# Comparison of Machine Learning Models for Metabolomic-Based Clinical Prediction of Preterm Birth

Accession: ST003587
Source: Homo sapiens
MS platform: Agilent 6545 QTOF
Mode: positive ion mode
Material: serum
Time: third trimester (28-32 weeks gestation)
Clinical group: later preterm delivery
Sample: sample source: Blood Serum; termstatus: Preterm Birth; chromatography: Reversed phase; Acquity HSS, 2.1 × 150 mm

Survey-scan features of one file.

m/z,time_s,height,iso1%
73.945,5,3.5e2,-
173.030,6,3.0e2,-
188.919,9,3.4e2,-
64.016,9,3.7e2,-
154.966,9,3.1e2,-
99.948,10,2.8e2,-
231.907,12,2.9e2,-
99.987,12,3.4e2,-
64.015,14,3.1e2,-
71.929,16,3.2e2,-
194.935,17,3.6e2,-
188.919,17,3.0e2,-
173.030,20,2.7e2,-
193.997,21,2.8e2,-
103.955,23,3.0e2,-
231.907,25,3.0e2,-
124.963,26,3.1e2,-
73.945,27,3.1e2,-
97.932,28,3.4e2,-
88.952,29,3.5e2,-
192.941,30,2.9e2,-
236.939,32,3.6e2,-
188.919,34,2.8e2,-
73.945,35,3.0e2,-
159.964,36,3.2e2,-
194.935,38,3.5e2,-
88.952,39,2.8e2,-
70.991,40,4.4e2,-
143.959,41,3.3e2,-
231.907,41,3.2e2,-
64.016,42,3.5e2,-
154.966,42,3.0e2,-
188.918,43,3.4e2,-
88.952,44,3.9e2,-
168.025,45,1.1e3,-
161.029,45,3.5e2,-
126.999,45,1.5e3,-
68.982,45,8.9e2,-
149.953,45,8.1e2,-
151.950,45,5.4e2,-
74.531,45,5.3e2,-
82.014,45,4.8e2,-
198.940,45,4.4e2,-
93.011,45,3.4e2,-
157.083,46,9.7e2,-
66.018,46,8.8e2,-
223.988,46,4.4e2,-
74.032,46,8.4e2,-
133.134,46,7.7e2,-
147.149,46,1.2e3,-
161.164,46,8.8e2,-
116.070,46,6.6e2,-
133.097,46,5.8e2,-
64.016,46,3.3e2,-
123.092,46,3.2e2,-
310.186,47,4.5e2,-
156.077,47,1.2e3,-
220.934,47,1.2e3,-
243.940,47,8.7e2,-
170.092,47,6.7e2,-
272.943,47,6.5e2,-
204.956,47,5.8e2,-
110.071,47,2.9e2,-
288.921,48,1.5e3,-
169.094,48,9.9e2,-
156.042,48,5.0e2,-
356.907,48,4.9e2,-
424.895,48,4.5e2,-
959.962,48,4.0e2,-
163.144,48,3.3e2,-
583.875,48,3.0e2,-
379.915,48,3.0e2,-
161.128,48,2.7e2,-
447.902,48,4.2e2,-
540.887,48,3.7e2,-
327.050,48,1.0e3,-
212.040,48,5.1e2,-
259.064,48,5.0e2,-
397.124,48,4.0e2,-
177.061,48,3.0e2,-
179.090,49,4.3e2,-
200.040,49,3.1e2,-
531.011,49,2.8e2,-
608.872,49,5.3e2,-
287.069,49,7.7e2,-
355.056,49,7.4e2,-
235.056,49,5.8e2,-
744.844,50,6.8e2,-
880.818,50,4.0e2,-
703.362,50,3.9e2,-
635.375,50,3.5e2,-
310.912,50,9.8e2,-
812.830,50,4.9e2,-
710.848,50,4.7e2,-
846.823,50,4.4e2,-
990.782,50,3.3e2,-
668.867,50,1.6e3,-
804.842,50,1.1e3,-
514.873,50,1.0e3,-
600.880,50,9.7e2,-
872.829,50,9.2e2,-
582.860,50,7.5e2,-
676.858,50,7.4e2,-
940.815,50,6.8e2,-
854.808,50,5.5e2,-
778.834,50,4.9e2,-
642.862,50,4.3e2,-
669.369,50,3.6e2,-
948.804,50,3.2e2,-
771.350,50,3.2e2,-
378.899,51,1.7e3,-
736.855,51,1.4e3,-
364.052,51,8.9e2,-
650.848,51,8.3e2,-
718.835,51,7.9e2,-
786.822,51,6.1e2,-
737.356,51,3.8e2,-
476.183,51,1.0e3,-
244.923,51,5.1e2,-
302.073,51,3.3e2,-
552.040,52,1.1e3,-
106.951,52,6.3e2,-
692.832,52,1.8e3,-
624.845,52,1.8e3,-
760.819,52,1.3e3,-
828.806,52,1.0e3,-
896.792,52,6.7e2,-
490.867,52,6.5e2,-
620.027,52,6.4e2,-
558.855,52,5.0e2,-
327.014,52,4.6e2,-
134.018,52,1.6e3,-
422.880,52,1.0e3,-
284.909,52,9.4e2,-
269.993,52,7.5e2,-
198.974,52,4.4e2,-
232.896,53,1.4e3,-
164.029,53,9.1e2,-
206.894,53,1.8e3,-
137.071,53,1.7e3,-
225.034,53,1.4e3,-
219.026,53,1.3e3,-
406.037,53,1.1e3,-
198.862,54,1.1e3,-
96.922,54,6.4e2,-
432.692,54,6.4e2,-
316.775,54,5.9e2,-
138.906,54,4.9e2,-
455.963,54,4.5e2,-
254.823,54,1.4e3,-
314.778,54,8.2e2,-
372.736,54,7.7e2,-
320.966,54,7.5e2,-
374.733,54,6.2e2,-
376.927,54,6.0e2,-
430.695,54,5.3e2,-
106.112,54,4.3e2,-
164.091,54,5.9e2,-
194.102,54,5.0e2,-
193.154,55,1.3e3,-
173.114,55,1.1e3,-
231.145,55,8.1e2,-
258.817,55,8.0e2,-
82.944,55,8.0e2,-
249.155,55,7.3e2,-
106.086,55,6.8e2,-
129.066,55,6.2e2,-
494.841,55,4.8e2,-
279.190,55,4.3e2,-
60.055,55,1.7e3,-
196.865,55,1.2e3,-
312.781,55,5.6e2,-
127.073,55,4.4e2,-
182.078,55,1.5e3,-
156.043,55,1.2e3,-
261.011,55,1.1e3,-
154.059,55,1.1e3,-
318.969,55,1.1e3,-
396.007,55,9.6e2,-
398.005,55,5.3e2,-
453.966,55,4.6e2,-
378.924,56,5.5e2,-
328.128,56,3.7e2,-
178.107,56,1.7e3,-
170.079,56,1.1e3,-
160.035,56,1.0e3,-
231.043,56,7.7e2,-
283.162,56,5.0e2,-
205.065,56,4.2e2,-
263.008,56,4.0e2,-
358.163,56,1.8e3,-
279.143,56,8.6e2,-
224.043,56,5.3e2,-
200.090,56,4.5e2,-
357.167,56,4.2e2,-
236.055,56,3.9e2,-
169.058,57,9.6e2,-
310.072,57,4.3e2,-
272.196,57,1.1e3,-
150.112,57,4.0e2,-
261.180,57,1.1e3,-
205.061,57,3.5e2,-
218.155,58,3.0e2,-
188.128,59,1.1e3,-
332.167,59,8.8e2,-
342.211,59,8.7e2,-
142.047,59,8.5e2,-
143.117,59,7.7e2,-
93.055,59,6.0e2,-
149.100,59,5.6e2,-
153.103,59,4.4e2,-
376.157,59,4.0e2,-
120.065,59,1.4e3,-
130.050,59,1.4e3,-
110.071,59,8.9e2,-
119.016,59,6.8e2,-
329.206,59,4.4e2,-
365.299,59,4.0e2,-
289.189,59,4.0e2,-
251.196,59,3.7e2,-
156.100,59,3.6e2,-
278.158,59,2.9e2,-
138.091,59,2.9e2,-
142.086,59,6.8e2,-
282.119,59,6.5e2,-
172.132,59,6.4e2,-
184.107,59,5.0e2,-
205.049,59,4.9e2,-
102.127,59,4.6e2,-
208.094,59,4.3e2,-
180.101,59,3.8e2,-
299.196,59,3.8e2,-
279.168,59,3.7e2,-
86.096,59,3.4e2,-
170.092,59,3.1e2,-
99.092,59,3.0e2,-
157.097,59,2.8e2,-
131.089,60,1.8e3,-
158.154,60,1.5e3,-
154.084,60,1.5e3,-
208.069,60,1.4e3,-
176.128,60,1.2e3,-
178.086,60,7.0e2,-
204.123,60,6.9e2,-
215.138,60,6.6e2,-
216.097,60,6.1e2,-
191.077,60,5.8e2,-
302.127,60,5.5e2,-
172.096,60,5.1e2,-
174.112,60,3.9e2,-
249.095,60,3.8e2,-
210.074,60,3.3e2,-
226.118,60,2.9e2,-
146.092,60,1.3e3,-
219.084,60,1.1e3,-
262.128,60,9.1e2,-
187.112,60,6.2e2,-
270.957,60,3.8e2,-
98.097,60,3.6e2,-
299.145,60,2.9e2,-
184.072,60,2.8e2,-
133.080,60,9.4e2,-
176.102,60,9.0e2,-
102.091,60,7.3e2,-
90.055,60,6.4e2,-
102.055,60,6.2e2,-
123.092,60,5.9e2,-
187.110,60,5.2e2,-
284.169,60,4.0e2,-
194.556,60,4.0e2,-
120.091,60,3.6e2,-
244.079,60,3.0e2,-
242.113,60,3.0e2,-
231.084,61,1.2e3,-
128.070,61,1.0e3,-
232.117,61,8.7e2,-
230.063,61,8.3e2,-
162.076,61,3.8e2,-
139.051,61,3.3e2,-
171.076,61,2.8e2,-
159.075,61,2.7e2,-
70.065,61,1.3e3,-
229.119,61,6.4e2,-
161.100,61,4.5e2,-
219.047,61,2.9e2,-
190.107,62,7.6e2,-
241.154,62,4.4e2,-
192.087,62,1.5e3,-
188.092,62,1.0e3,-
324.127,62,9.2e2,-
108.044,62,4.6e2,-
247.077,62,3.4e2,-
126.055,62,1.3e3,-
134.027,62,8.9e2,-
308.133,62,4.1e2,-
104.071,63,6.7e2,-
134.081,63,5.2e2,-
158.092,63,4.6e2,-
127.072,63,4.4e2,-
217.118,63,9.2e2,-
159.063,63,4.9e2,-
206.102,63,3.9e2,-
246.097,63,3.7e2,-
218.102,63,1.8e3,-
172.040,63,4.3e2,-
158.043,64,7.9e2,-
156.063,64,1.8e3,-
140.031,64,1.0e3,-
202.108,64,7.6e2,-
194.117,64,4.1e2,-
173.041,65,8.6e2,-
133.032,65,9.1e2,-
224.936,65,6.0e2,-
223.048,66,1.1e3,-
156.036,66,1.1e3,-
182.951,66,1.0e3,-
137.045,66,1.0e3,-
100.076,66,8.1e2,-
226.933,66,3.2e2,-
174.953,66,2.7e2,-
98.984,67,1.7e3,-
238.013,67,1.3e3,-
184.948,67,4.4e2,-
94.017,67,4.3e2,-
202.060,67,4.0e2,-
123.055,67,8.3e2,-
114.025,67,7.8e2,-
133.926,67,6.0e2,-
128.963,67,3.0e2,-
104.039,68,9.4e2,-
172.956,68,8.5e2,-
85.498,68,8.2e2,-
166.978,68,4.7e2,-
188.000,68,1.1e3,-
286.043,68,1.0e3,-
143.031,68,4.4e2,-
149.046,68,4.0e2,-
94.504,68,1.7e3,-
81.009,68,8.8e2,-
139.979,68,5.3e2,-
119.036,68,4.4e2,-
191.972,69,7.2e2,-
193.997,69,1.8e3,-
215.069,69,9.5e2,-
161.029,69,4.2e2,-
169.989,69,3.8e2,-
87.924,69,3.7e2,-
239.018,69,3.0e2,-
172.977,69,3.9e2,-
126.025,69,3.3e2,-
111.968,70,4.1e2,-
132.987,70,4.0e2,-
107.008,70,3.3e2,-
69.993,70,2.9e2,-
112.991,70,1.0e3,-
313.080,70,7.2e2,-
289.019,70,4.1e2,-
228.977,70,3.4e2,-
163.018,71,4.1e2,-
88.510,71,3.6e2,-
106.004,71,2.9e2,-
137.019,71,9.9e2,-
90.008,71,4.9e2,-
162.051,71,4.4e2,-
132.004,71,1.6e3,-
158.962,71,1.5e3,-
136.047,71,7.0e2,-
107.966,71,3.5e2,-
127.072,71,3.2e2,-
198.989,71,2.8e2,-
81.520,71,8.2e2,-
158.002,71,6.0e2,-
244.994,71,4.1e2,-
186.956,71,3.9e2,-
91.504,71,2.9e2,-
216.085,72,4.4e2,-
145.047,72,3.6e2,-
943.988,72,3.4e2,-
148.097,72,1.4e3,-
230.064,72,1.2e3,-
146.092,72,8.6e2,-
196.042,72,7.5e2,-
110.975,72,9.9e2,-
315.001,72,4.7e2,-
126.027,72,3.8e2,-
184.108,72,3.0e2,-
299.029,73,1.4e3,-
247.078,73,1.2e3,-
172.040,73,1.1e3,-
126.052,73,1.1e3,-
103.995,73,8.4e2,-
259.078,73,6.5e2,-
303.030,73,6.5e2,-
279.169,73,6.4e2,-
111.020,73,5.5e2,-
216.123,73,5.5e2,-
161.012,73,5.1e2,-
235.998,73,4.9e2,-
233.981,73,4.6e2,-
210.073,73,4.5e2,-
